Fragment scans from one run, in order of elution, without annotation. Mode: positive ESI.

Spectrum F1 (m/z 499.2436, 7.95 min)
123.039:100 123.079:52 137.095:43 139.073:36 181.082:45 193.080:43 209.073:48 237.105:67 251.120:41 253.134:32 255.116:32 267.118:40 295.147:36 497.262:35

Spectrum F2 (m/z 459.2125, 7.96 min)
97.064:12 121.061:6 123.040:25 123.078:16 137.056:9 139.003:5 165.089:20 169.083:5 177.090:5 179.066:8 181.083:7 197.075:8 255.116:8 457.342:100

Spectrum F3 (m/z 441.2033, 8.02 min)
123.039:100 123.078:53 137.056:50 165.088:40 177.088:42 179.102:44 181.081:51 195.096:46 209.077:72 223.093:38 237.106:67 251.122:38 267.120:36 439.225:39

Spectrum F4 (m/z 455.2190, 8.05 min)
97.062:33 109.065:36 109.101:46 121.062:35 123.040:100 123.080:48 181.082:49 193.081:36 197.076:36 209.077:74 237.107:30 255.119:32 267.116:33 295.149:35

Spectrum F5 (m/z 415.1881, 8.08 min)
97.064:8 109.066:6 109.098:10 123.039:13 123.079:14 123.115:8 137.056:7 147.115:6 183.060:8 197.077:6 209.076:21 223.092:9 255.116:14 413.319:100

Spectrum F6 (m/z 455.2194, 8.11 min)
109.101:29 121.064:29 123.041:100 123.077:54 137.057:53 179.066:31 181.082:35 195.097:40 209.075:72 223.093:46 237.112:27 267.116:27 269.134:27 455.216:30

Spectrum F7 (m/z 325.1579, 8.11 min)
93.070:38 97.063:44 121.060:54 121.100:59 123.040:65 123.080:64 137.094:38 179.105:42 186.221:90 235.127:49 265.098:59 267.119:50 323.142:100 325.154:75

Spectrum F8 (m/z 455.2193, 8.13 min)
109.099:38 123.040:100 123.080:56 137.057:56 137.098:39 139.071:34 179.069:54 193.081:37 209.074:75 211.093:36 223.091:52 237.106:33 267.115:33 307.148:32

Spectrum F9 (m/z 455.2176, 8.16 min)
121.063:43 121.099:46 123.040:88 123.079:85 137.057:54 181.081:51 183.061:46 193.080:49 197.077:47 209.075:100 223.091:43 237.107:45 251.125:55 267.118:60

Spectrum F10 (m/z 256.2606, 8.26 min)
79.056:8 95.085:9 97.063:12 102.092:6 111.042:6 111.078:7 121.100:17 123.078:13 125.098:7 135.115:8 137.095:39 139.075:7 179.104:11 256.261:100

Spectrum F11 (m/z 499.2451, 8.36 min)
97.064:17 123.040:32 123.079:26 179.066:14 181.082:27 193.083:14 195.096:17 197.075:20 209.076:18 223.089:14 235.128:20 237.108:23 441.210:33 497.270:100

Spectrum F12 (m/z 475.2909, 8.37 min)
123.039:4 251.044:100 252.047:12 307.106:97 308.109:15 363.168:70 364.173:16 419.228:6

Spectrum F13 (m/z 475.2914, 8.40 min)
123.040:5 251.044:100 252.047:14 307.106:92 308.110:21 363.168:74 364.171:18 419.227:5

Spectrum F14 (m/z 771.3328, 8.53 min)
150.999:56 257.025:31 341.302:18 347.289:33 437.286:28 459.266:48 460.270:20 477.277:67 519.287:26 537.295:45 538.299:19 579.306:55 580.312:21 771.332:100

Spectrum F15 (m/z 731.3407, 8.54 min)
171.026:27 189.036:18 213.036:22 267.011:29 267.266:28 341.301:61 383.309:54 409.288:32 437.285:100 438.287:36 455.294:19 557.324:41 558.328:20 729.322:41

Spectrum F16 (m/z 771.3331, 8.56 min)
150.999:55 257.024:26 341.301:27 347.289:28 437.285:25 459.266:43 463.292:19 477.276:68 478.280:20 519.288:24 537.297:49 579.307:49 580.310:20 771.329:100

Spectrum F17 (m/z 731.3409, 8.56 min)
171.027:22 209.075:21 213.037:31 267.010:31 267.266:29 341.301:73 342.304:24 383.311:49 409.292:22 437.284:100 438.289:29 463.299:19 557.325:43 729.323:86

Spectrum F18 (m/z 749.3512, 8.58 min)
123.041:45 137.056:31 171.028:43 181.080:33 197.077:44 203.052:31 213.037:43 267.011:53 341.298:62 342.303:33 383.311:56 387.196:31 437.286:100 515.315:52

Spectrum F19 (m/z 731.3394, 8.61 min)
171.027:27 213.036:24 267.011:16 267.265:25 341.301:72 342.305:18 383.311:53 409.289:23 421.289:37 437.285:100 438.289:33 497.307:19 557.326:39 729.322:76

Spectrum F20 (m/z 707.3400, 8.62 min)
161.043:38 171.028:100 203.053:89 213.037:48 257.026:75 267.010:75 267.266:31 285.022:29 341.301:69 383.312:32 427.301:87 437.285:74 473.305:87 515.317:62

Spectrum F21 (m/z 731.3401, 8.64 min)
123.040:19 209.078:17 213.037:18 257.025:16 267.267:23 341.302:62 383.312:40 409.289:23 421.290:50 437.285:77 438.288:23 477.276:21 557.322:25 729.321:100

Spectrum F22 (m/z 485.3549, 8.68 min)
123.041:29 123.079:23 179.067:15 179.104:14 181.083:20 195.094:14 197.075:14 209.077:32 223.092:15 237.107:13 239.089:11 267.115:16 295.146:17 485.355:100

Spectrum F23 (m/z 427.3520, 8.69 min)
95.085:11 123.039:23 123.078:11 137.095:11 149.096:13 163.109:16 165.090:100 177.089:29 191.104:12 205.120:13 209.077:17 223.094:12 237.108:25 267.116:11

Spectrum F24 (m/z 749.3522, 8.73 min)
171.027:69 203.053:62 213.036:44 257.027:37 267.011:91 267.267:38 341.302:86 345.043:32 383.309:35 427.303:40 437.284:100 469.311:39 473.305:50 515.313:73

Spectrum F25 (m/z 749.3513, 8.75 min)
171.027:74 203.053:79 213.038:67 245.063:40 257.027:44 267.010:76 267.265:41 341.302:97 383.313:50 427.300:61 437.284:100 469.312:49 473.306:47 515.314:65

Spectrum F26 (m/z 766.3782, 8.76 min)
123.040:66 137.054:34 150.998:40 171.027:57 197.076:35 257.023:64 341.301:86 347.289:63 437.284:64 459.266:58 477.277:100 515.312:53 537.297:97 579.313:35

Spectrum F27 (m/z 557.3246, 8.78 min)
123.040:35 123.079:16 137.055:16 181.082:31 197.076:16 237.108:26 255.118:17 329.153:15 341.301:71 342.304:15 383.310:19 409.292:23 437.284:39 555.308:100

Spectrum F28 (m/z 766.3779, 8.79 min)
123.040:70 137.057:39 151.000:50 195.098:36 197.075:44 237.107:41 329.154:39 341.300:48 437.287:58 459.267:43 463.298:100 477.278:58 515.316:39 537.302:42

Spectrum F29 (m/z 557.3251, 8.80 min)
95.085:26 109.101:22 123.040:35 171.027:50 181.081:19 213.037:28 267.265:32 341.301:100 342.305:31 383.312:48 409.291:31 437.285:82 438.287:23 555.309:80

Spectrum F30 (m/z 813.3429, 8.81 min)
150.999:77 257.024:31 341.302:17 347.289:15 383.312:14 437.286:40 459.267:67 460.268:19 477.278:63 478.281:21 519.287:45 579.307:100 580.310:39 813.343:94

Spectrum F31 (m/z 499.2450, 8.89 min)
97.064:27 123.040:100 123.079:22 137.056:27 139.073:26 177.087:33 179.103:26 181.082:59 209.075:29 223.092:26 237.108:44 255.118:35 295.148:31 499.244:23

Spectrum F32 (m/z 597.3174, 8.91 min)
123.040:25 123.079:17 181.083:16 209.076:24 221.112:13 223.092:15 237.106:14 251.122:14 257.024:52 265.103:13 329.152:14 341.302:100 342.304:23 597.316:34

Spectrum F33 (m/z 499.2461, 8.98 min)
123.041:100 137.056:44 181.082:47 193.083:30 195.096:41 223.091:53 235.129:45 237.110:42 251.122:41 253.105:35 255.119:65 496.297:34 497.269:32 499.245:40

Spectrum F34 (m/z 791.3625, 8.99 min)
171.028:32 203.053:21 213.037:40 267.011:36 267.266:23 341.302:78 383.311:47 427.301:50 437.286:100 438.289:22 469.312:56 515.316:68 516.321:19 557.327:38

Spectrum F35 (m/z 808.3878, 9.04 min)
123.041:95 123.079:55 137.056:49 150.999:79 197.077:67 209.075:53 341.303:57 383.313:55 403.187:47 437.286:91 459.269:82 477.281:97 515.316:57 579.307:100

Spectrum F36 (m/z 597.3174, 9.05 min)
123.040:15 181.082:12 209.076:9 235.128:7 237.111:9 257.023:18 295.111:9 295.149:9 323.141:7 341.153:8 341.303:48 509.302:15 555.311:10 597.317:100

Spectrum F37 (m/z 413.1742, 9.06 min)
109.064:7 123.039:13 123.079:11 137.097:7 151.074:100 152.079:8 177.088:12 179.066:7 191.105:23 209.077:17 223.094:11 237.109:8 255.116:9 411.195:9

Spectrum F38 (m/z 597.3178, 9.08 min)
123.040:13 123.080:9 181.083:6 193.082:6 209.078:7 237.108:8 257.024:12 295.146:6 341.301:35 342.305:7 509.305:19 510.310:6 555.309:16 597.317:100

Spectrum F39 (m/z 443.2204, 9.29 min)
121.062:15 123.041:57 123.079:16 137.056:28 139.074:16 165.090:24 181.082:29 183.061:27 193.083:20 197.077:20 209.077:19 237.108:29 255.118:36 441.368:100

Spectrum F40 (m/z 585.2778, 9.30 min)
123.040:7 137.056:5 181.083:5 195.097:5 197.076:6 209.077:7 223.092:4 255.118:4 299.137:100 300.141:14 301.151:21 323.145:5 329.155:9

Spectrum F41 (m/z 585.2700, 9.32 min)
123.040:12 123.078:4 195.097:5 197.078:6 209.076:6 223.091:4 255.118:7 299.137:100 300.140:23 301.150:13 313.158:4 323.144:4 329.153:6 341.153:5

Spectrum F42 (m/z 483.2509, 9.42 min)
123.041:100 123.080:35 123.114:35 137.057:40 195.096:35 209.077:36 223.093:43 237.109:64 267.120:40 277.139:36 295.150:43 351.174:34 481.248:36 483.251:47

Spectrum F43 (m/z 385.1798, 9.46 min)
121.062:26 121.099:24 123.041:74 123.078:29 123.116:16 137.058:28 179.105:27 181.081:28 183.061:49 197.079:31 209.077:18 237.107:20 251.087:17 255.118:100

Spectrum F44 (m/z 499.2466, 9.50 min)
123.041:100 123.079:37 137.056:39 179.104:39 181.082:73 183.061:31 195.099:43 197.077:36 223.092:36 235.130:38 237.110:51 251.122:38 253.102:31 255.118:44

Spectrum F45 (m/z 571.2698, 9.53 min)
123.040:100 123.079:39 137.057:48 181.083:67 195.097:50 197.078:53 209.077:41 223.094:45 237.108:37 255.117:56 309.127:35 311.143:37 325.159:35 329.153:79

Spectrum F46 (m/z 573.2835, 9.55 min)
123.041:100 123.079:35 137.057:53 181.083:84 193.081:45 195.099:43 197.076:48 209.076:48 237.109:41 253.103:36 255.118:51 267.117:40 313.159:37 329.154:81

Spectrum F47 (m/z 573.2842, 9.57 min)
123.041:100 123.080:31 137.056:37 181.081:68 183.060:35 195.100:35 197.077:46 223.091:38 237.108:33 251.121:36 255.119:62 269.133:29 329.154:56 571.451:30

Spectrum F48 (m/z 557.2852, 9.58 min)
123.041:93 123.080:47 137.056:41 181.082:100 195.097:42 197.078:67 223.092:45 235.128:38 237.107:58 253.138:36 255.115:41 311.143:43 313.159:55 329.154:45

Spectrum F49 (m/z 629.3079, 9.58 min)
123.040:92 137.056:63 181.082:77 195.096:51 197.077:80 209.076:50 237.109:63 255.118:73 313.158:48 323.146:47 325.158:45 329.154:100 341.155:62 369.185:44

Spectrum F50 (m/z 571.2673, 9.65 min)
123.041:100 137.056:46 181.082:73 183.062:39 193.082:44 195.099:48 197.077:54 209.077:80 237.108:58 251.122:33 255.117:60 311.142:47 313.159:38 329.155:44

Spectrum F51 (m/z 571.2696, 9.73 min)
123.041:100 123.080:38 137.056:54 181.083:75 183.061:46 195.097:53 197.077:48 209.077:49 237.108:56 255.119:56 267.119:35 295.150:37 329.155:74 569.292:35

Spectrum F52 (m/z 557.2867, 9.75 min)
123.041:97 123.080:44 137.056:60 181.083:100 183.062:39 195.098:61 197.078:37 209.078:50 223.094:38 237.108:47 253.102:36 255.119:44 267.118:39 557.284:37

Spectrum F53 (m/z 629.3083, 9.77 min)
123.040:92 123.079:45 137.057:78 181.083:77 195.098:57 197.076:71 209.076:75 237.111:52 253.103:41 255.118:60 295.149:54 325.162:41 329.156:100 341.152:61

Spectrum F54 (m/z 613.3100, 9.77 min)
123.040:100 137.057:43 181.081:77 195.097:46 197.076:50 209.076:56 235.129:34 237.107:50 253.104:35 255.120:48 295.150:44 311.145:43 313.159:44 329.154:44

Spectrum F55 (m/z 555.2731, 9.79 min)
109.101:31 123.042:100 123.079:37 137.056:57 181.083:63 183.062:38 193.082:38 195.099:59 209.077:42 223.092:54 237.109:44 251.125:39 295.148:37 309.128:32

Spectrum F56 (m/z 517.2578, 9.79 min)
123.041:58 123.080:36 137.056:27 169.084:16 181.083:38 195.097:29 197.078:44 223.094:18 237.107:24 255.118:55 269.133:21 329.156:21 515.440:100 517.253:18

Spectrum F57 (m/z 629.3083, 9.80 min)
123.041:100 137.056:41 181.083:53 195.097:40 197.077:54 209.077:51 237.107:32 255.118:47 295.151:33 311.147:36 313.160:38 325.161:34 329.156:62 341.155:36

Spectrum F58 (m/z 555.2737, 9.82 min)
123.041:100 123.080:35 181.082:80 193.080:44 195.099:47 197.077:52 209.078:50 223.092:44 235.130:37 237.107:36 251.125:61 255.119:37 267.118:40 295.151:66

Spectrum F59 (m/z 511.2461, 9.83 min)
123.041:100 123.080:47 181.081:81 193.082:41 195.099:39 197.078:32 209.077:83 221.113:33 251.123:46 267.119:60 293.137:33 295.150:36 323.146:33 511.247:33

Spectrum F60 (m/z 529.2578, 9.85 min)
123.041:100 123.079:29 137.056:29 181.082:38 193.082:28 195.098:32 197.077:34 209.076:33 223.093:35 237.108:30 255.120:43 267.118:46 329.156:34 529.253:24

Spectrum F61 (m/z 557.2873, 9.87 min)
123.041:100 137.056:58 181.082:96 193.083:37 195.098:52 197.077:53 209.077:49 237.108:54 251.124:37 255.118:66 295.152:39 311.146:39 555.276:43 557.292:51

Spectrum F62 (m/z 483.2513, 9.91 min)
123.041:100 123.079:35 137.056:26 177.087:23 179.067:28 179.104:23 181.083:37 197.079:24 209.078:33 223.094:32 235.130:25 237.109:51 481.242:22 481.269:23

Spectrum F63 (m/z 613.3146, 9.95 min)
123.041:100 123.080:56 137.057:56 181.083:76 195.097:62 197.078:80 209.077:77 223.093:50 255.118:66 267.116:44 295.150:74 311.143:51 329.154:82 341.157:61

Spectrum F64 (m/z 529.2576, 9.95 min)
123.041:100 123.080:50 179.104:35 181.083:89 193.082:37 195.099:52 197.078:78 209.078:97 223.093:44 237.109:47 255.118:43 267.118:59 283.114:36 529.257:38

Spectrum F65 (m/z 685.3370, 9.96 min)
123.041:100 137.056:72 195.098:41 197.076:58 209.078:68 223.094:46 237.107:43 255.118:42 267.118:63 329.156:69 341.153:48 369.185:42 381.184:38 683.341:41

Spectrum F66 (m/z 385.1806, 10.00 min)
97.065:17 109.065:15 121.062:26 121.100:15 123.041:71 123.079:32 139.075:25 165.052:16 181.083:34 183.061:62 195.097:21 209.077:16 253.102:14 255.118:100

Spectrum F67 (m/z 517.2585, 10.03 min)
123.042:100 123.080:60 137.056:71 181.082:70 195.099:60 197.078:65 209.077:32 237.107:40 255.119:55 267.117:30 311.143:28 515.365:32 515.440:95 517.255:28

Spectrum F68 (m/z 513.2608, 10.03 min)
123.041:100 123.080:38 137.056:48 179.066:31 181.083:59 183.063:30 193.082:53 195.098:39 197.077:39 209.078:47 223.093:43 237.109:42 255.118:35 267.118:69

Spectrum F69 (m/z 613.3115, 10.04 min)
123.042:100 137.057:68 181.082:75 193.084:64 195.097:53 197.077:52 209.078:57 237.108:49 255.118:47 295.148:61 309.132:39 313.161:40 329.156:85 613.316:40

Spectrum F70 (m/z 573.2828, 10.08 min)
123.041:100 123.080:51 137.057:62 181.082:90 183.061:43 195.098:38 197.078:75 209.076:37 237.108:47 255.120:64 295.148:44 329.155:80 571.464:91 573.282:36

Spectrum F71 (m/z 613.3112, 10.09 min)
123.040:100 137.057:54 181.082:54 193.081:45 195.098:59 197.077:57 209.076:71 237.109:61 255.116:44 295.151:38 311.140:49 313.163:48 329.154:80 341.156:53

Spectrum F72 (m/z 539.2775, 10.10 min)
109.101:37 123.041:71 123.080:59 137.058:43 179.104:35 181.083:52 195.098:40 209.076:42 223.092:43 237.108:73 251.122:40 282.279:100 293.134:43 295.150:55

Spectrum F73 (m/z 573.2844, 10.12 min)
123.040:100 123.080:36 137.056:71 181.082:79 195.098:56 197.077:34 209.077:38 237.108:49 255.117:56 311.144:48 313.159:35 329.153:100 571.296:35 571.466:92

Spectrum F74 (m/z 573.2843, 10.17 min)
123.041:69 123.079:43 137.058:44 181.083:54 195.097:48 197.076:69 209.077:51 237.109:43 255.118:35 267.117:35 295.149:36 329.154:100 571.467:67 573.285:45

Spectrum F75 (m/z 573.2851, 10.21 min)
123.041:100 123.080:52 137.057:79 138.064:52 181.083:85 195.097:49 197.077:77 209.078:57 237.109:57 255.119:90 311.146:49 313.160:50 329.154:88 571.469:78

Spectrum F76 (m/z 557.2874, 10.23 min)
97.064:41 123.041:100 123.080:52 137.058:57 179.104:43 181.083:96 195.098:70 197.075:45 209.078:50 237.108:76 255.119:75 269.133:39 295.149:41 311.143:50

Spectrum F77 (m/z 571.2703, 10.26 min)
123.041:100 137.057:60 181.083:70 193.083:53 195.099:65 197.078:82 237.108:54 251.124:54 255.118:92 267.118:53 295.149:64 313.162:59 329.155:84 569.292:54

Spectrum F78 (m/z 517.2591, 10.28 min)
123.042:84 123.080:61 137.057:37 137.096:28 179.066:25 181.082:40 183.064:35 195.099:34 197.078:55 237.108:41 255.118:42 311.146:24 515.363:24 515.438:100

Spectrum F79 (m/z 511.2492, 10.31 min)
109.100:27 113.059:39 123.041:100 123.079:48 123.115:29 137.058:30 137.095:27 181.083:47 209.077:45 223.093:31 237.109:40 251.124:30 267.118:48 509.262:38

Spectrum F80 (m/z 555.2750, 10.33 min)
123.041:100 123.080:62 137.057:51 181.082:90 193.082:58 195.097:58 197.077:55 209.077:45 235.129:52 237.108:87 251.125:43 255.121:74 311.144:47 553.254:44

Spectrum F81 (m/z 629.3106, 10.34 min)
123.041:72 123.080:41 137.057:63 181.081:53 195.099:45 197.077:60 209.078:62 237.109:46 255.118:61 313.160:45 325.158:44 329.155:100 341.154:41 627.528:58

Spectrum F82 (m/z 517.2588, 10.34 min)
97.065:56 123.041:100 123.080:84 137.057:63 137.095:37 179.067:36 181.084:70 195.097:48 197.077:45 211.093:43 237.108:62 255.119:73 515.356:40 515.440:82

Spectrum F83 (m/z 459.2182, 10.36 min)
97.063:35 123.040:100 123.080:54 137.056:37 139.074:34 181.083:43 183.062:47 193.085:31 195.097:30 197.079:63 209.077:32 237.108:36 255.119:84 269.136:55

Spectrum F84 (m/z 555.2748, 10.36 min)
123.041:99 123.080:51 137.057:66 179.067:44 181.083:100 193.083:57 195.098:59 197.077:52 209.079:61 223.092:45 237.108:81 251.125:52 267.118:51 311.144:48

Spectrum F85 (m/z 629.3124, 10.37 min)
123.041:100 123.079:39 137.057:80 181.083:64 193.083:39 197.076:45 209.076:58 237.108:39 255.119:64 295.151:45 325.161:43 329.155:95 341.154:50 627.523:83

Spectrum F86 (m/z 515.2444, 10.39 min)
123.041:100 123.080:58 124.086:35 137.057:44 179.067:39 181.084:58 195.099:52 197.078:55 209.079:59 237.108:40 255.119:43 267.120:49 295.150:33 513.267:37

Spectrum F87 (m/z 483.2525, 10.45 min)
123.041:100 123.080:63 124.087:74 181.084:66 193.083:42 195.097:46 209.078:62 223.093:45 235.129:56 237.109:84 255.117:34 267.118:35 295.150:66 481.246:45

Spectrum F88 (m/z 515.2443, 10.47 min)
97.065:41 123.041:100 123.079:50 124.086:39 137.057:50 181.082:60 183.062:41 195.098:38 197.076:52 209.077:43 223.093:36 237.108:57 255.120:49 267.119:39

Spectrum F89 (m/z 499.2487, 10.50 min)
97.064:38 123.041:100 123.079:41 124.085:45 179.068:41 179.105:35 181.082:81 195.099:67 197.079:54 209.078:43 235.130:38 237.108:63 253.140:34 255.118:45

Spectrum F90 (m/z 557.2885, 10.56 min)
121.101:37 123.041:100 123.080:54 124.085:41 181.083:83 195.099:37 197.076:48 209.077:54 223.092:34 237.109:47 255.118:45 267.119:40 295.152:46 313.159:41

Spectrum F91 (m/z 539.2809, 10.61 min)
123.041:54 123.080:52 124.086:45 181.083:54 195.098:35 209.076:31 223.092:32 237.108:43 251.125:33 282.277:100 295.112:37 295.151:36 299.304:29 539.275:30

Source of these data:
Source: Homo sapiens
Instrument: maXis
Study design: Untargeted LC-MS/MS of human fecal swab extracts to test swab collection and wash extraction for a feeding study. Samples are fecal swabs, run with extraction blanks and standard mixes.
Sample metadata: method: C18 RP-UHPLC, positive ESI, Bruker maXis Impact HD; material: feces (swab extract); extract: 90% ethanol, resuspended in 50% methanol
Project: feeding study
MassIVE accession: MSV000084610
